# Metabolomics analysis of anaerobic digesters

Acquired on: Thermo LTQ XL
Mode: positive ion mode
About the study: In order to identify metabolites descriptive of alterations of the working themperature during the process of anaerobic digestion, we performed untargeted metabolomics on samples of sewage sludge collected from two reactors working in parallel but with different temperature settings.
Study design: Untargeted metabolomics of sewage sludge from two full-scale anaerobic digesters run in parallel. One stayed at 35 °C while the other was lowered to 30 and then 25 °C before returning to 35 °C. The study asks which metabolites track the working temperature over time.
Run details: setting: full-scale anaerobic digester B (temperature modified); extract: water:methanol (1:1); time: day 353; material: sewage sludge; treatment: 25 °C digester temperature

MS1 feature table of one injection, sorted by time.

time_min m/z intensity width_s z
10.43 269.100 1.3e4 27 -
10.43 116.070 1.1e4 6 -
10.43 138.938 1.0e4 9 -
10.45 181.028 7.7e4 18 -
10.45 288.117 3.1e4 22 -
10.45 305.087 1.3e4 12 -
10.45 458.636 1.2e4 7 -
10.46 104.992 1.1e5 4 -
10.46 136.940 8.3e4 12 -
10.48 297.159 1.2e5 4 -
10.48 363.005 3.8e4 13 -
10.49 120.966 3.7e5 4 -
10.49 546.194 7.7e4 4 -
10.49 541.165 3.3e4 4 -
10.49 242.087 2.2e4 38 -
10.51 261.079 4.4e4 8 -
10.51 239.091 1.9e4 8 -
10.51 268.083 1.5e4 12 -
10.51 222.152 1.2e4 13 -
10.52 325.049 3.5e5 9 1
10.52 477.204 1.1e5 5 -
10.52 261.081 4.9e4 10 -
10.52 326.067 4.8e4 17 -
10.52 310.099 2.1e4 6 -
10.54 140.068 1.7e5 10 -
10.54 299.043 1.6e5 8 1
10.54 568.175 1.1e5 4 -
10.54 593.201 1.1e5 6 1
10.54 543.149 4.4e4 9 -
10.54 240.103 4.3e4 10 -
10.54 268.096 3.6e4 12 -
10.54 419.276 3.3e4 8 -
10.54 463.302 3.0e4 37 -
10.54 375.250 2.6e4 8 -
10.54 563.148 2.5e4 8 -
10.54 585.130 2.5e4 6 -
10.54 349.028 1.5e4 9 -
10.54 359.056 1.4e4 8 -
10.54 506.199 1.0e4 5 -
10.55 347.031 1.2e5 10 -
10.55 499.185 8.8e4 11 -
10.55 369.013 4.3e4 17 -
10.55 381.047 3.0e4 10 -
10.55 156.042 2.9e4 7 -
10.55 551.354 1.6e4 10 -
10.57 239.114 5.0e4 7 -
10.57 239.116 3.6e4 9 -
10.57 238.999 2.2e4 10 -
10.57 146.093 2.2e4 10 -
10.57 239.159 2.1e4 9 -
10.57 260.965 1.2e4 6 -
10.58 521.167 6.4e4 9 -
10.58 501.119 2.7e4 8 -
10.58 463.051 2.2e4 10 -
10.58 262.084 2.2e4 10 -
10.58 451.016 2.2e4 13 -
10.58 590.158 2.0e4 14 -
10.60 341.028 2.3e4 11 -
10.60 64.012 2.0e4 20 -
10.61 239.101 1.2e5 8 -
10.61 186.991 7.5e4 6 -
10.61 186.984 3.8e4 31 -
10.61 65.012 3.3e4 8 -
10.61 239.118 3.0e4 10 -
10.61 423.031 1.2e4 10 -
10.62 447.076 2.3e5 13 -
10.62 241.110 2.9e4 3 -
10.62 507.328 2.5e4 17 -
10.62 707.157 2.1e4 7 -
10.64 529.078 1.2e5 11 -
10.64 105.007 6.1e4 6 -
10.64 679.013 2.7e4 3 -
10.64 625.152 2.6e4 6 -
10.64 104.981 1.9e4 10 -
10.64 285.975 1.8e4 8 -
10.65 104.985 4.5e4 12 -
10.65 286.970 2.2e4 14 -
10.67 611.081 4.8e4 17 -
10.67 104.986 4.7e4 10 -
10.67 104.979 2.2e4 24 -
10.67 128.954 2.1e4 6 -
10.68 104.982 2.7e4 16 -
10.68 426.989 2.4e4 6 -
10.68 164.029 1.6e4 8 -
10.68 105.013 1.2e4 7 -
10.70 104.976 6.3e4 3 -
10.70 186.958 2.8e4 22 -
10.70 325.069 2.4e4 7 -
10.70 254.982 1.9e4 17 -
10.71 693.086 2.8e4 17 -
10.71 186.921 2.7e4 36 -
10.71 105.002 2.5e4 34 -
10.73 104.988 1.2e5 17 -
10.73 104.978 5.1e4 4 -
10.73 268.990 4.1e4 16 -
10.74 597.009 1.5e5 21 -
10.74 434.007 7.5e4 22 -
10.74 268.983 2.9e4 13 -
10.74 64.009 2.9e4 6 -
10.76 352.005 1.5e5 19 1
